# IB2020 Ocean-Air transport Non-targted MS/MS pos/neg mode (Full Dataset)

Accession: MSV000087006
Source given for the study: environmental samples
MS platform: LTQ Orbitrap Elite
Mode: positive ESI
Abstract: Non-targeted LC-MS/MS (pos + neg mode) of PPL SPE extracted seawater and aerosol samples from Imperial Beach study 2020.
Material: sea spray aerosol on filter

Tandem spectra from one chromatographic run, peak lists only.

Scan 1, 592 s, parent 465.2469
#mz|Abund [%]
246.0901|5
260.1054|4
385.2900|100
437.1474|7
460.1638|13

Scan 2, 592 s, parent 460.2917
#mz|Abund [%]
55.0184|42
58.9306|46
95.0845|98
99.0923|41
104.8960|40
109.0641|47
109.1007|49
123.0789|51
123.1159|47
137.1314|54
149.0951|100
151.1103|73
152.0855|49
159.1148|90
160.1675|55
161.0190|46
163.1111|45
167.1074|42
171.9776|42
173.8754|46
175.1472|46
180.1069|44
182.1249|43
189.1625|56
263.9758|47
276.1451|46
298.0671|52
380.0914|50
385.2685|80
424.3221|75
437.4903|49
442.3335|96

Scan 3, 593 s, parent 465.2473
#mz|Abund [%]
109.1004|5
246.0905|9
247.0979|6
260.1052|8
261.1138|4
381.0989|4
385.2905|100
437.1495|9
442.1514|6
460.1651|19
465.2419|83

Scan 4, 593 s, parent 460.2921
#mz|Abund [%]
89.0593|33
93.0691|30
95.0849|57
97.1011|33
104.0451|29
109.1006|53
119.0846|34
123.1158|36
133.1003|40
149.1324|50
163.1111|31
165.0899|62
190.1675|31
204.9263|29
247.1676|38
307.0154|34
314.2204|38
360.1156|30
385.2863|52
417.1315|42
442.3334|100
445.2701|31
448.5258|30
455.9996|70

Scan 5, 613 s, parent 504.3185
#mz|Abund [%]
57.0359|55
80.0099|50
81.0695|100
95.0853|84
109.1014|85
119.8466|59
123.0793|57
123.1162|56
133.1009|93
263.8569|53
269.1152|57
341.2472|65
345.2726|54
372.2480|73
442.8051|53

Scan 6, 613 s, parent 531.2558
#mz|Abund [%]
59.0286|5
59.0429|1
411.3069|3
412.3108|1
451.3002|1
531.2562|100

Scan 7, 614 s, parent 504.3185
#mz|Abund [%]
53.9808|44
62.8876|45
91.9292|57
92.8760|48
100.9910|42
109.1009|55
111.1164|49
117.0902|53
119.0853|55
125.0953|53
126.8435|78
133.1590|48
147.0803|51
147.1171|72
149.9557|56
155.1574|78
167.1052|45
189.0760|58
191.1772|80
270.8851|49
316.3238|51
376.2516|100
424.3175|53
450.6765|50
461.8815|49

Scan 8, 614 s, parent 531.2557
#mz|Abund [%]
59.0286|5
59.0429|1
411.3068|3
412.3112|1
451.2993|1
531.2562|100

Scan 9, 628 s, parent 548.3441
#mz|Abund [%]
57.9971|46
63.0820|50
66.9034|45
81.0697|51
89.0598|58
95.0851|100
98.0095|42
109.1007|53
123.0806|57
133.0869|52
149.0966|56
155.0681|54
161.0447|42
201.9639|50
215.8598|49
218.0812|42
256.2613|58
275.1634|50
350.3030|43
389.1184|52
434.3322|51
473.3370|52
485.3170|50

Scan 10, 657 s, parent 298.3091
#mz|Abund [%]
256.2625|1
298.3089|100

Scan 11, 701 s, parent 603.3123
#mz|Abund [%]
67.0349|5
483.3631|4
484.3661|1
523.3560|1
603.3121|100

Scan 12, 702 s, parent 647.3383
#mz|Abund [%]
71.9266|5
72.0381|2
527.3889|4
528.3923|1
647.3376|100
